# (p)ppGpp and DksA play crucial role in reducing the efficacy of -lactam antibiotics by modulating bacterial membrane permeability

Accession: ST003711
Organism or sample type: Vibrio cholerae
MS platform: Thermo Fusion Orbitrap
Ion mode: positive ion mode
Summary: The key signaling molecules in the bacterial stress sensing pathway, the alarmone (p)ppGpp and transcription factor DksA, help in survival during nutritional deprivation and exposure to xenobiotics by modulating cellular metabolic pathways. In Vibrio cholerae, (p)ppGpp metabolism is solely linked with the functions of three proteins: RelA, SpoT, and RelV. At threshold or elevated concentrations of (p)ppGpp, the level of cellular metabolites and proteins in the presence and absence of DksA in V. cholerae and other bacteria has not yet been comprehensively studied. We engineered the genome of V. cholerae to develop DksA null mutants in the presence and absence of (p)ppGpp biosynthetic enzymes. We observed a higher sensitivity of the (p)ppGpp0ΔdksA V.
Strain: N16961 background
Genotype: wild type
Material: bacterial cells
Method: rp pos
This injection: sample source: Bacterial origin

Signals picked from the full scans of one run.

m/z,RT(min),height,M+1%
626.555,9.64,1.0e4,-
503.284,9.67,4.0e4,-
189.127,9.67,3.8e4,-
172.170,9.67,3.1e4,-
379.282,9.67,2.0e4,-
287.163,9.67,2.0e4,-
369.167,9.67,1.9e4,-
305.175,9.67,1.4e4,-
135.081,9.67,1.3e4,-
270.279,9.70,4.6e4,-
207.138,9.70,4.6e4,-
186.185,9.70,4.1e4,-
221.117,9.70,3.0e4,-
251.161,9.70,2.4e4,-
285.110,9.70,2.1e4,-
133.086,9.70,1.4e4,-
133.959,9.70,1.1e4,-
328.321,9.73,4.6e4,-
451.339,9.73,2.8e4,-
467.409,9.73,2.8e4,-
167.070,9.73,2.6e4,-
285.144,9.73,2.5e4,-
177.055,9.73,2.3e4,-
357.168,9.73,1.0e4,-
255.135,9.76,4.1e4,-
244.227,9.76,3.4e4,-
253.180,9.76,2.7e4,-
244.191,9.76,2.3e4,-
483.272,9.76,2.1e4,-
94.065,9.76,1.9e4,-
505.254,9.76,1.8e4,-
281.115,9.76,1.7e4,-
107.967,9.76,1.7e4,-
311.258,9.76,1.7e4,-
241.180,9.76,1.2e4,-
229.143,9.78,4.8e4,-
275.125,9.78,1.8e4,-
256.079,9.78,1.6e4,-
177.164,9.78,1.3e4,-
134.038,9.78,1.1e4,-
192.131,9.78,1.1e4,-
177.007,9.78,1.1e4,-
205.988,9.81,4.3e4,-
213.125,9.81,3.8e4,-
273.242,9.81,1.5e4,-
243.195,9.81,1.3e4,-
333.205,9.81,1.2e4,-
173.078,9.81,1.2e4,-
187.112,9.84,4.4e4,-
347.184,9.84,3.5e4,-
173.096,9.84,2.3e4,-
289.180,9.84,2.2e4,-
197.115,9.84,1.9e4,-
365.356,9.84,1.5e4,-
715.452,9.84,1.5e4,-
148.976,9.84,1.5e4,-
645.518,9.84,1.2e4,-
231.137,9.87,2.8e4,-
275.162,9.87,2.7e4,-
329.173,9.87,1.9e4,-
359.183,9.87,1.9e4,-
410.385,9.87,1.7e4,-
209.190,9.87,1.5e4,-
263.164,9.87,1.4e4,-
353.172,9.90,2.1e4,-
140.032,9.90,2.1e4,-
595.920,9.90,1.8e4,-
652.455,9.90,1.3e4,-
225.183,9.90,1.3e4,-
284.228,9.93,4.2e4,-
80.948,9.93,3.8e4,-
293.209,9.93,3.5e4,-
337.075,9.93,2.9e4,-
364.854,9.93,2.6e4,-
202.033,9.93,1.6e4,-
319.191,9.93,1.5e4,-
341.172,9.93,1.3e4,-
109.076,9.93,1.2e4,-
157.084,9.96,4.4e4,-
401.410,9.96,4.2e4,-
308.295,9.96,3.4e4,-
175.148,9.96,3.0e4,-
625.553,9.96,2.7e4,-
716.551,9.96,2.5e4,-
284.186,9.96,2.5e4,-
331.189,9.96,2.5e4,-
573.907,9.96,2.3e4,-
261.185,9.96,1.8e4,-
732.517,9.96,1.1e4,-
459.326,9.99,3.9e4,-
371.163,9.99,3.5e4,-
371.326,9.99,3.0e4,-
495.308,9.99,2.9e4,-
521.456,9.99,2.7e4,-
611.473,9.99,2.5e4,-
225.147,9.99,2.0e4,-
131.961,9.99,1.7e4,-
197.018,9.99,1.6e4,-
656.426,9.99,1.6e4,-
206.102,9.99,1.3e4,-
133.101,9.99,1.2e4,-
218.154,10.02,4.7e4,-
535.301,10.02,4.6e4,-
567.447,10.02,3.8e4,-
376.306,10.02,3.1e4,-
229.180,10.02,2.0e4,-
410.051,10.02,2.0e4,-
237.182,10.02,1.7e4,-
267.033,10.02,1.4e4,-
143.070,10.02,1.3e4,-
154.131,10.02,1.2e4,-
454.293,10.05,3.2e4,-
245.733,10.05,2.8e4,-
259.168,10.05,2.1e4,-
569.489,10.05,1.8e4,-
362.339,10.05,1.5e4,-
297.182,10.08,3.2e4,-
293.211,10.08,3.0e4,-
321.206,10.08,2.6e4,-
343.188,10.08,2.3e4,-
279.193,10.08,1.6e4,-
207.063,10.08,1.4e4,-
326.212,10.08,1.4e4,-
82.945,10.08,1.3e4,-
259.206,10.11,3.6e4,-
279.232,10.11,3.5e4,-
312.197,10.11,3.4e4,-
269.211,10.11,3.2e4,-
273.185,10.11,3.1e4,-
299.198,10.11,2.8e4,-
297.083,10.11,2.5e4,-
465.391,10.11,1.8e4,-
684.458,10.11,1.7e4,-
732.455,10.11,1.6e4,-
148.976,10.11,1.5e4,-
485.288,10.11,1.4e4,-
367.246,10.11,1.4e4,-
522.648,10.14,4.5e4,-
272.204,10.14,3.4e4,-
551.894,10.14,3.2e4,69
434.361,10.14,2.6e4,-
259.190,10.17,4.5e4,-
298.347,10.17,3.6e4,-
529.881,10.17,3.2e4,81
98.984,10.17,2.5e4,-
371.082,10.17,2.3e4,-
532.358,10.17,2.0e4,-
527.403,10.17,2.0e4,-
291.196,10.17,1.9e4,-
251.201,10.17,1.4e4,-
507.868,10.20,3.4e4,57
265.177,10.20,3.4e4,-
261.185,10.20,3.0e4,-
475.297,10.20,2.8e4,-
317.211,10.20,2.8e4,-
329.210,10.20,1.7e4,-
510.345,10.20,1.7e4,-
265.216,10.20,1.5e4,-
239.141,10.22,3.1e4,-
609.286,10.22,3.0e4,-
214.217,10.22,2.9e4,-
631.269,10.22,2.4e4,-
187.112,10.22,2.3e4,-
225.185,10.22,1.9e4,-
120.020,10.22,1.5e4,-
339.251,10.22,1.4e4,-
295.188,10.25,3.1e4,-
367.321,10.25,1.9e4,-
241.156,10.25,1.6e4,-
113.060,10.25,1.3e4,-
163.988,10.25,1.0e4,-
267.268,10.25,1.0e4,-
315.195,10.28,4.6e4,-
417.139,10.28,4.5e4,-
401.167,10.28,4.3e4,-
243.135,10.28,4.2e4,-
485.854,10.28,3.2e4,63
372.311,10.28,2.5e4,-
285.185,10.28,2.2e4,-
316.194,10.28,2.2e4,-
335.220,10.28,1.9e4,-
309.182,10.28,1.4e4,-
153.091,10.28,1.2e4,-
225.221,10.28,1.2e4,-
177.164,10.31,4.5e4,-
401.090,10.31,4.0e4,-
289.216,10.31,4.0e4,-
722.497,10.31,1.8e4,-
488.332,10.31,1.7e4,-
288.199,10.31,1.6e4,-
237.185,10.31,1.6e4,-
291.231,10.31,1.4e4,-
367.336,10.31,1.3e4,-
320.222,10.31,1.1e4,-
295.224,10.34,4.3e4,-
162.991,10.34,3.7e4,-
408.309,10.34,3.6e4,-
269.212,10.34,2.5e4,-
308.280,10.34,2.1e4,-
291.253,10.34,1.7e4,-
